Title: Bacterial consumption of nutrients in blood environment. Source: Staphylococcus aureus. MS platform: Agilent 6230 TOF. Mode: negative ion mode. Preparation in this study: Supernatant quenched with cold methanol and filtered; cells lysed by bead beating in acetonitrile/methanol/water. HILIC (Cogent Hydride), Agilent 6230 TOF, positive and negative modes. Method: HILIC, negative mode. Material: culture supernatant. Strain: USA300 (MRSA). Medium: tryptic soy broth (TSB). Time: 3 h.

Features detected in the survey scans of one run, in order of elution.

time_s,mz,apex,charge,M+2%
631,296.052,1.3e4,-,-
631,595.142,9.9e3,-,-
631,254.058,7.7e3,-,-
631,209.972,7.4e3,-,-
632,403.179,7.6e3,-,-
632,296.980,6.3e3,-,-
633,376.166,2.0e4,1,39
633,176.042,6.8e3,-,-
633,376.096,6.1e3,-,-
634,194.101,1.2e4,-,-
634,162.838,8.2e3,-,-
634,485.199,6.9e3,-,-
634,618.672,6.3e3,-,-
635,111.867,7.3e3,-,-
635,1037.993,6.6e3,-,-
636,418.178,6.5e3,-,-
637,393.152,3.8e4,1,-
637,631.250,2.5e4,1,23
637,184.073,1.1e4,-,-
637,507.147,9.5e3,-,-
637,461.142,7.4e3,-,-
637,591.282,6.5e3,-,-
637,319.126,6.5e3,-,-
638,741.323,1.0e4,-,-
638,353.181,1.0e4,-,-
638,174.044,8.7e3,-,-
638,391.155,8.6e3,-,-
638,225.054,6.3e3,-,-
639,362.145,3.1e4,1,-
639,398.123,1.7e4,1,41
640,676.304,5.2e4,1,9
640,665.301,1.4e4,1,38
640,734.263,1.1e4,1,41
640,698.285,7.8e3,-,-
640,609.157,6.3e3,-,-
641,296.097,5.1e4,-,-
641,250.093,4.5e4,1,-
641,571.128,6.4e3,-,-
642,600.242,7.0e3,-,-
643,309.154,1.1e4,-,-
645,406.149,1.1e4,-,-
645,441.208,7.6e3,-,-
646,329.149,6.5e3,-,-
647,568.213,3.4e4,1,44
647,566.258,1.3e4,1,-
648,770.338,1.5e4,1,-
648,407.167,1.1e4,-,-
648,705.331,1.1e4,-,-
648,590.196,8.6e3,-,-
648,350.101,6.4e3,-,-
648,486.186,6.4e3,-,-
649,967.397,2.9e4,1,14
649,945.416,1.6e4,1,18
649,769.895,6.9e3,-,-
650,264.109,2.9e4,1,-
650,310.114,2.8e4,1,-
650,513.222,2.1e4,1,13
650,297.100,2.0e4,-,-
650,535.207,1.1e4,-,-
650,355.063,7.8e3,-,-
650,333.083,7.3e3,-,-
651,768.893,9.9e3,2,-
651,365.093,8.4e3,-,-
651,351.084,7.9e3,-,-
653,420.164,1.8e4,1,87
654,277.106,2.6e4,-,-
654,355.122,2.2e4,-,-
654,479.228,1.7e4,1,-
654,720.301,1.6e4,1,-
654,279.104,8.9e3,-,-
656,818.406,5.0e4,1,17
656,638.267,5.0e4,1,37
656,648.296,3.8e4,1,-
656,840.388,2.3e4,1,19
656,678.276,1.3e4,1,-
656,670.279,1.1e4,1,-
656,774.242,1.0e4,-,-
656,1183.608,1.0e4,1,-
656,90.133,8.9e3,-,-
656,784.270,8.5e3,1,-
656,696.229,8.3e3,-,-
656,898.347,7.7e3,-,-
656,764.218,6.8e3,-,-
656,842.228,6.1e3,-,-
657,716.283,1.4e4,-,-
657,706.255,1.4e4,1,61
658,686.260,8.5e3,2,-
658,419.092,7.1e3,-,-
658,242.076,6.4e3,-,-
659,291.121,2.2e4,-,-
659,369.137,1.5e4,1,-
659,493.243,1.1e4,-,-
659,697.241,7.8e3,2,-
660,140.985,3.0e4,-,-
660,571.128,7.1e3,-,-
660,424.168,6.3e3,-,-
661,249.962,2.6e4,-,-
661,500.184,1.3e4,1,-
661,499.010,8.4e3,-,-
661,566.999,6.6e3,-,-
661,136.976,6.2e3,-,-
661,756.265,6.1e3,-,-
661,270.954,6.1e3,-,-
662,104.953,2.8e4,-,-
662,129.974,1.5e4,-,-
662,306.918,8.1e3,-,-
662,365.034,6.4e3,-,-
663,651.345,1.9e4,1,-
663,225.061,8.1e3,-,-
663,357.133,7.5e3,-,-
664,164.946,2.7e4,-,-
664,363.036,1.6e4,-,-
664,154.972,1.4e4,-,-
664,238.930,1.2e4,-,-
664,509.040,9.2e3,-,-
664,209.972,7.9e3,-,-
664,268.040,6.0e3,-,-
665,441.053,1.4e4,-,-
666,119.946,2.2e4,-,-
666,335.061,2.0e4,-,-
666,298.049,7.7e3,-,-
667,130.955,1.8e4,-,-
667,232.934,7.7e3,-,-
667,250.965,7.5e3,-,-
667,1021.610,7.4e3,-,-
668,550.261,1.8e4,1,-
668,307.078,6.7e3,-,-
669,629.260,1.5e4,-,-
669,651.242,8.2e3,-,-
669,63.983,7.0e3,-,-
669,479.221,6.2e3,-,-
670,667.339,1.3e4,1,-
670,316.947,1.0e4,-,-
670,160.841,9.9e3,-,-
670,98.957,8.8e3,-,-
670,126.954,7.6e3,-,-
670,103.975,6.8e3,-,-
671,136.863,3.3e4,-,-
671,357.041,1.5e4,-,-
671,547.120,6.9e3,-,-
672,266.144,1.4e4,-,-
673,264.147,4.3e4,-,-
673,342.163,4.3e4,-,-
673,466.267,8.8e3,-,-
673,121.943,8.3e3,-,-
673,374.905,6.1e3,-,-
676,397.081,1.3e4,-,-
676,463.197,1.1e4,-,-
676,281.103,9.4e3,-,-
676,351.086,8.5e3,-,-
676,111.862,6.7e3,-,-
678,337.106,2.8e4,-,-
678,290.109,2.3e4,-,-
678,228.116,1.6e4,-,-
678,352.091,1.4e4,-,-
678,354.097,6.8e3,-,-
679,293.099,3.8e4,-,-
679,301.129,3.4e4,1,-
679,415.124,2.5e4,-,-
679,257.124,2.4e4,-,-
679,353.101,2.0e4,-,-
679,316.114,1.9e4,-,-
679,371.122,1.6e4,-,-
679,539.228,1.2e4,-,-
679,339.102,1.2e4,-,-
679,260.124,9.1e3,-,-
679,355.099,8.8e3,-,-
680,375.151,2.6e4,-,-
680,330.142,1.6e4,-,-
680,695.300,1.6e4,-,-
680,501.246,1.4e4,-,-
680,880.388,8.8e3,-,-
680,376.160,8.7e3,-,-
680,321.078,7.7e3,-,-
680,1037.995,6.8e3,-,-
680,521.202,6.6e3,-,-
680,800.498,6.3e3,-,-
680,289.107,6.2e3,-,-
681,629.308,4.6e4,1,-
681,373.207,3.0e4,-,-
681,396.187,2.9e4,-,-
681,591.284,1.9e4,1,-
681,590.334,1.4e4,-,-
681,402.192,1.4e4,-,-
681,399.097,1.2e4,-,-
681,721.392,8.8e3,-,-
681,586.318,8.0e3,-,-
681,925.516,7.2e3,-,-
681,736.385,7.2e3,-,-
681,738.392,7.1e3,-,-
682,535.298,4.1e4,-,-
682,380.228,3.1e4,-,-
682,485.227,2.6e4,-,-
682,705.374,1.6e4,-,-
682,270.059,1.3e4,-,-
682,480.211,1.3e4,-,-
682,359.192,8.7e3,-,-
682,758.450,6.6e3,-,-
683,746.355,3.7e4,1,17
683,689.334,3.6e4,-,-
683,684.383,2.4e4,1,-
683,512.317,2.3e4,-,-
683,553.369,2.1e4,-,-
683,920.465,2.0e4,1,-
683,471.242,2.0e4,-,-
683,674.402,1.5e4,-,-
683,720.356,1.4e4,-,-
683,526.331,1.3e4,-,-
683,768.341,9.7e3,1,-
683,633.364,9.2e3,-,-
683,894.465,7.7e3,-,-
683,615.365,7.2e3,-,-
683,942.448,6.6e3,1,-
683,798.375,6.5e3,-,-
683,292.165,6.4e3,-,-
684,502.283,3.7e4,-,-
684,1096.667,2.9e4,-,-
684,922.554,2.2e4,1,-
684,748.442,2.1e4,1,-
684,367.122,1.9e4,-,-
684,812.433,1.8e4,1,-
684,357.248,1.7e4,-,-
684,408.199,1.3e4,-,-
684,642.324,1.2e4,-,-
684,770.426,1.2e4,-,-
684,458.295,1.1e4,-,-
684,710.317,8.2e3,-,-
684,632.300,7.6e3,-,-
684,751.387,7.4e3,-,-
684,1094.577,7.0e3,-,-
684,834.420,6.3e3,-,-
685,676.392,3.2e4,1,-
685,675.383,2.0e4,-,-
685,640.401,1.3e4,-,-
685,698.375,1.0e4,-,-
685,546.250,8.7e3,-,-
686,331.112,4.9e4,1,-
686,695.437,4.5e4,1,10
686,366.212,4.1e4,1,-
686,520.287,3.8e4,-,-
686,350.155,2.6e4,-,-
686,560.296,1.3e4,-,-
686,403.125,9.7e3,-,-
686,335.150,9.7e3,-,-
687,369.196,5.2e4,1,-
687,393.218,5.2e4,-,-
687,290.036,4.8e4,1,-
687,543.308,2.8e4,-,-
687,222.048,2.1e4,-,-
687,585.315,1.9e4,-,-
687,731.414,1.6e4,1,43
687,565.293,1.4e4,-,-
687,717.419,1.3e4,-,-
687,414.143,1.3e4,-,-
687,579.288,1.2e4,-,-
687,544.305,9.6e3,-,-
687,317.143,7.8e3,-,-
687,739.402,7.2e3,-,-
687,753.397,7.0e3,-,-
687,534.302,7.0e3,-,-
687,239.038,6.9e3,-,-
688,209.079,4.7e4,-,-
688,383.190,4.6e4,1,38
688,219.108,2.2e4,-,-
688,645.368,2.0e4,-,-
688,401.089,1.9e4,-,-
688,211.077,1.7e4,-,-
688,437.186,1.7e4,-,-
688,231.063,9.7e3,-,-
688,302.145,9.6e3,-,-
688,447.181,7.8e3,-,-
688,271.071,6.3e3,-,-
689,285.101,4.9e4,1,-
689,394.158,3.0e4,-,-
689,399.233,2.0e4,-,-
689,610.387,7.5e3,1,-
690,338.181,4.8e4,1,-
690,294.157,3.8e4,-,-
690,531.278,3.2e4,-,-
690,368.192,3.2e4,-,-
690,411.201,2.9e4,-,-
690,283.104,2.8e4,-,-
690,454.298,2.5e4,1,-
690,517.368,1.8e4,-,-
690,661.366,1.8e4,-,-
690,131.081,1.7e4,-,-
690,390.159,1.1e4,-,-
690,247.128,1.0e4,-,-
690,589.314,8.5e3,-,-
690,540.246,7.9e3,-,-
690,245.056,7.6e3,-,-
690,434.190,7.3e3,-,-
691,633.301,5.3e4,1,-
691,433.180,5.3e4,-,-
691,352.197,4.6e4,-,-
691,429.196,4.1e4,-,-
691,373.203,4.0e4,-,-
691,260.123,3.4e4,-,-
691,617.312,3.3e4,1,-
691,329.217,3.3e4,1,-
691,688.371,3.1e4,1,21
691,669.343,2.9e4,1,-
691,503.353,2.7e4,-,-
691,473.221,2.4e4,-,-
691,496.273,2.0e4,-,-
691,656.379,1.9e4,1,-
691,360.146,1.8e4,-,-
691,515.313,1.6e4,-,-
691,501.297,1.5e4,-,-
691,607.293,1.5e4,-,-
691,510.262,1.4e4,-,-
691,711.406,1.3e4,-,-
691,654.393,1.3e4,-,-
691,597.326,1.2e4,-,-
691,553.296,1.1e4,-,-
691,1055.607,1.1e4,-,-
691,430.225,1.0e4,-,-
691,403.181,1.0e4,-,-
691,717.401,9.6e3,-,-
691,549.272,9.1e3,-,-
691,516.230,7.9e3,-,-
691,439.204,7.9e3,-,-
691,562.277,7.8e3,-,-
691,409.213,7.6e3,-,-
691,537.276,7.2e3,-,-
691,762.411,6.9e3,-,-
691,592.301,6.5e3,-,-
691,550.278,6.5e3,-,-
692,511.323,4.2e4,-,-
692,460.273,2.8e4,-,-
692,459.207,2.5e4,-,-
692,351.178,2.5e4,-,-
692,343.232,2.4e4,-,-
692,425.213,2.4e4,-,-
692,463.260,2.3e4,1,-
692,367.122,1.8e4,-,-
692,470.266,1.6e4,-,-
692,583.314,1.3e4,-,-
692,379.207,1.2e4,-,-
692,512.240,9.8e3,-,-
692,590.380,8.5e3,-,-
692,525.336,8.5e3,-,-
692,491.257,8.0e3,-,-
692,474.232,7.4e3,-,-
692,136.864,7.2e3,-,-
692,745.388,6.7e3,-,-
692,573.311,6.6e3,-,-
692,377.181,6.5e3,-,-
692,732.397,6.5e3,-,-
693,463.196,3.5e4,1,-
693,644.342,3.2e4,-,-
693,713.402,2.4e4,1,-
693,558.322,1.9e4,-,-
693,282.137,1.9e4,-,-
693,612.368,1.9e4,-,-
693,263.072,1.6e4,-,-
693,590.307,1.3e4,-,-
693,159.979,1.1e4,-,-
693,160.975,1.1e4,-,-
693,148.949,8.2e3,-,-
693,453.216,8.2e3,-,-
693,987.498,7.8e3,-,-
694,340.160,3.7e4,1,-
694,504.245,2.1e4,-,-
694,571.301,2.0e4,-,-
694,327.065,1.9e4,-,-
694,631.354,1.5e4,-,-
694,578.281,1.2e4,-,-
694,481.192,1.1e4,-,-
694,302.126,9.7e3,-,-
694,375.064,9.7e3,-,-
694,672.359,9.4e3,-,-
694,767.445,9.0e3,-,-
694,485.185,8.4e3,-,-
694,685.299,7.3e3,-,-
695,400.176,4.0e4,-,-
695,174.954,3.8e4,-,-
695,459.274,2.6e4,-,-
695,602.300,2.5e4,1,-
695,416.248,2.0e4,1,-
695,729.402,1.4e4,1,-
695,427.183,1.1e4,-,-
695,582.356,8.9e3,-,-
695,389.036,7.7e3,-,-
695,351.079,7.4e3,-,-
695,534.293,7.2e3,-,-
695,751.386,6.7e3,-,-
696,310.150,4.8e4,1,45
696,642.294,4.6e4,1,-
696,624.280,3.0e4,1,-
696,426.270,2.8e4,1,-
696,532.285,2.6e4,-,-
696,658.359,2.3e4,1,-
696,810.451,2.3e4,1,27
696,422.150,2.1e4,-,-
696,275.053,1.9e4,-,-
696,628.348,1.4e4,1,-
696,201.123,1.4e4,-,-
696,533.280,1.3e4,-,-
696,676.319,1.0e4,1,-
